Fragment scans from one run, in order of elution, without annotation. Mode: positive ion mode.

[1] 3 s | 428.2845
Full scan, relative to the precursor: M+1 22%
| m/z | rel. int. |
|---|---|
| 59.9212 | 1 |
| 116.8698 | 1 |
| 215.7621 | 4 |
| 302.2022 | 1 |
| 372.2209 | 2 |
| 428.2844 | 100 |

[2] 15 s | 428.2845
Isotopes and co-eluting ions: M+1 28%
| m/z | rel. int. |
|---|---|
| 120.9977 | 1 |
| 215.7644 | 3 |
| 372.2227 | 2 |
| 413.6669 | 1 |
| 428.2846 | 100 |

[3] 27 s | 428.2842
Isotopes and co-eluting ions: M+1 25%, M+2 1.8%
| m/z | rel. int. |
|---|---|
| 158.9697 | 1 |
| 215.7605 | 3 |
| 372.2210 | 1 |
| 393.3494 | 1 |
| 428.2844 | 100 |

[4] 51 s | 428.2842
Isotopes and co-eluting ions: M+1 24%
| m/z | rel. int. |
|---|---|
| 107.9517 | 1 |
| 215.7613 | 3 |
| 372.2243 | 1 |
| 428.2843 | 100 |

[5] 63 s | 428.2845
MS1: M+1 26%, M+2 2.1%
| m/z | rel. int. |
|---|---|
| 215.7621 | 2 |
| 302.1653 | 1 |
| 325.3262 | 1 |
| 372.2225 | 2 |
| 428.2844 | 100 |

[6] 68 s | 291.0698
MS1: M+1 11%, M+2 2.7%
| m/z | rel. int. |
|---|---|
| 159.0280 | 100 |
| 291.0704 | 7 |

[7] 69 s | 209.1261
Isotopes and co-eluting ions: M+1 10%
| m/z | rel. int. |
|---|---|
| 135.1168 | 1 |
| 209.1263 | 100 |

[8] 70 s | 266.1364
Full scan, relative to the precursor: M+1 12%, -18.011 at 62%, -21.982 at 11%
| m/z | rel. int. |
|---|---|
| 122.0714 | 2 |
| 123.0748 | 1 |
| 134.0325 | 1 |
| 144.0475 | 1 |
| 145.0520 | 1 |
| 196.1449 | 1 |
| 249.1857 | 1 |
| 266.1365 | 100 |

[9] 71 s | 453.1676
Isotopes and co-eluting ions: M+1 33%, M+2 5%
| m/z | rel. int. |
|---|---|
| 100.1127 | 5 |
| 102.0028 | 5 |
| 216.8356 | 25 |
| 227.1398 | 5 |
| 333.1123 | 5 |
| 453.1653 | 100 |

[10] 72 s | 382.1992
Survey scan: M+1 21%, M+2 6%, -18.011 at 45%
| m/z | rel. int. |
|---|---|
| 65.9494 | 62 |
| 100.1128 | 90 |
| 150.9057 | 62 |
| 234.9623 | 56 |
| 267.9214 | 53 |
| 310.1642 | 100 |

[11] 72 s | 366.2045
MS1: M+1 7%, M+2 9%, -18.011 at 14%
| m/z | rel. int. |
|---|---|
| 161.9550 | 32 |
| 218.9924 | 46 |
| 308.2716 | 38 |
| 348.2152 | 100 |

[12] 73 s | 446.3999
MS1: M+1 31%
| m/z | rel. int. |
|---|---|
| 216.1909 | 2 |
| 428.3902 | 1 |
| 446.4019 | 100 |

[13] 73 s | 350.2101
| m/z | rel. int. |
|---|---|
| 194.1158 | 100 |
| 208.1308 | 74 |
| 250.1406 | 52 |
| 332.2205 | 59 |

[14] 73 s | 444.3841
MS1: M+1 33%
| m/z | rel. int. |
|---|---|
| 215.6369 | 2 |
| 426.2701 | 1 |
| 426.3782 | 2 |
| 444.3853 | 100 |

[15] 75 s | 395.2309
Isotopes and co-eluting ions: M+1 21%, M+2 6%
| m/z | rel. int. |
|---|---|
| 216.0317 | 5 |
| 216.0567 | 4 |
| 377.2328 | 2 |
| 395.2298 | 100 |

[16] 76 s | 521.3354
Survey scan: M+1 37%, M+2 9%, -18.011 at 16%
| m/z | rel. int. |
|---|---|
| 103.0348 | 7 |
| 167.1481 | 6 |
| 194.1155 | 14 |
| 210.1097 | 63 |
| 226.0844 | 20 |
| 252.1209 | 8 |
| 255.1542 | 6 |
| 302.2030 | 7 |
| 316.7927 | 7 |
| 318.2411 | 15 |
| 334.2378 | 100 |
| 503.3629 | 9 |

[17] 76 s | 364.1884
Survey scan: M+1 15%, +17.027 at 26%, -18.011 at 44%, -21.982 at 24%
| m/z | rel. int. |
|---|---|
| 201.9335 | 50 |
| 202.1484 | 17 |
| 210.1097 | 79 |
| 215.1676 | 49 |
| 215.1938 | 68 |
| 229.1506 | 16 |
| 248.1256 | 100 |
| 298.6887 | 16 |
| 346.2006 | 20 |

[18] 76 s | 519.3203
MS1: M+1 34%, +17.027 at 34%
| m/z | rel. int. |
|---|---|
| 101.9898 | 1 |
| 210.1100 | 2 |
| 215.1732 | 9 |
| 224.0895 | 2 |
| 224.1255 | 4 |
| 226.0837 | 4 |
| 268.7563 | 1 |
| 318.2403 | 8 |
| 320.1320 | 1 |
| 332.2172 | 8 |
| 519.3176 | 100 |

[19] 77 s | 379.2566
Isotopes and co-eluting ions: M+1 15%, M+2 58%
| m/z | rel. int. |
|---|---|
| 216.2088 | 2 |
| 316.2262 | 1 |
| 334.2354 | 8 |
| 361.2459 | 1 |
| 379.2571 | 100 |

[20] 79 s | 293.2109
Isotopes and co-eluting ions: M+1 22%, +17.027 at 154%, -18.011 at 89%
| m/z | rel. int. |
|---|---|
| 55.0548 | 3 |
| 57.0707 | 5 |
| 67.0549 | 5 |
| 69.0703 | 3 |
| 81.0706 | 6 |
| 83.0855 | 3 |
| 85.0655 | 5 |
| 91.0544 | 3 |
| 93.0700 | 4 |
| 95.0496 | 6 |
| 95.0861 | 6 |
| 97.1013 | 3 |
| 99.0804 | 3 |
| 107.0860 | 5 |
| 109.0648 | 3 |
| 109.1016 | 7 |
| 119.0853 | 4 |
| 121.1014 | 4 |
| 123.0811 | 5 |
| 125.0957 | 3 |
| 133.1016 | 5 |
| 135.1163 | 3 |
| 137.0964 | 20 |
| 147.1159 | 3 |
| 149.0969 | 4 |
| 151.1123 | 7 |
| 159.1159 | 3 |
| 163.1117 | 6 |
| 165.1268 | 3 |
| 177.1270 | 3 |
| 223.1321 | 3 |
| 247.2044 | 4 |
| 257.1893 | 3 |
| 275.2009 | 17 |
| 276.2037 | 7 |
| 293.2104 | 100 |

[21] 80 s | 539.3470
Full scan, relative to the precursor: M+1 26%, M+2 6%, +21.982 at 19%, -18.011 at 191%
| m/z | rel. int. |
|---|---|
| 89.0607 | 3 |
| 215.8710 | 8 |
| 242.0994 | 2 |
| 309.9662 | 2 |
| 441.7412 | 1 |
| 539.3470 | 100 |

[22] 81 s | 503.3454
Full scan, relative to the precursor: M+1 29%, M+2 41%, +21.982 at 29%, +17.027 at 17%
| m/z | rel. int. |
|---|---|
| 210.1102 | 18 |
| 216.8540 | 4 |
| 316.2245 | 30 |
| 503.3438 | 100 |

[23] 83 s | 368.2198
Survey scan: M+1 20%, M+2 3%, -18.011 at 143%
| m/z | rel. int. |
|---|---|
| 79.1069 | 32 |
| 183.9295 | 30 |
| 194.1157 | 67 |
| 302.1994 | 36 |
| 332.2187 | 45 |
| 350.2291 | 100 |

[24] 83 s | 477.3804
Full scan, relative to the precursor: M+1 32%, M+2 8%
| m/z | rel. int. |
|---|---|
| 102.1281 | 100 |
| 290.2090 | 9 |
| 318.2394 | 9 |

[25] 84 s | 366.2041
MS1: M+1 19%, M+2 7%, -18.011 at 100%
| m/z | rel. int. |
|---|---|
| 71.0462 | 9 |
| 125.8496 | 9 |
| 186.7756 | 10 |
| 194.1158 | 21 |
| 210.1107 | 20 |
| 224.1263 | 17 |
| 266.1358 | 20 |
| 267.1561 | 9 |
| 268.3381 | 9 |
| 280.1519 | 100 |
| 294.1671 | 12 |
| 302.1719 | 12 |
| 308.2749 | 10 |
| 348.2143 | 46 |

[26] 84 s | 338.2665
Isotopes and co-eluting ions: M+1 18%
| m/z | rel. int. |
|---|---|
| 338.2655 | 100 |

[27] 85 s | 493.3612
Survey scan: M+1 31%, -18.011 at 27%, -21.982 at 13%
| m/z | rel. int. |
|---|---|
| 63.0236 | 1 |
| 196.0943 | 19 |
| 210.1105 | 1 |
| 243.0724 | 1 |
| 292.2251 | 2 |
| 306.2393 | 1 |
| 318.2412 | 1 |
| 320.2561 | 21 |
| 493.3633 | 100 |

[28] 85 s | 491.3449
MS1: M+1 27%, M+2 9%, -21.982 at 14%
| m/z | rel. int. |
|---|---|
| 194.1134 | 3 |
| 196.0943 | 23 |
| 215.1716 | 7 |
| 290.2069 | 4 |
| 302.1622 | 2 |
| 304.2216 | 2 |
| 318.2404 | 53 |
| 349.2473 | 7 |
| 491.3410 | 100 |

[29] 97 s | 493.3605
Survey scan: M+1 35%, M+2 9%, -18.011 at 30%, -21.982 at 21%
| m/z | rel. int. |
|---|---|
| 102.1281 | 5 |
| 168.1381 | 1 |
| 196.0947 | 16 |
| 196.1348 | 1 |
| 210.1118 | 1 |
| 306.2394 | 1 |
| 320.2560 | 21 |
| 493.3610 | 100 |

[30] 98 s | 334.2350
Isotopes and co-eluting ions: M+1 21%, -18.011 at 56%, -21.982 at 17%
| m/z | rel. int. |
|---|---|
| 194.1147 | 1 |
| 334.2350 | 100 |

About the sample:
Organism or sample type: Mus musculus
Acquired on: Thermo Q Exactive HF-X Orbitrap
Genotype: p53 K316P mutant
Method: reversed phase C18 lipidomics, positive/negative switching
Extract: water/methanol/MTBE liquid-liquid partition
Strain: C57BL/6J
Material: liver
Sample: chromatography: Reversed phase; Acquity BEH C18 (100 x 2.1mm, 1.7um)
Project: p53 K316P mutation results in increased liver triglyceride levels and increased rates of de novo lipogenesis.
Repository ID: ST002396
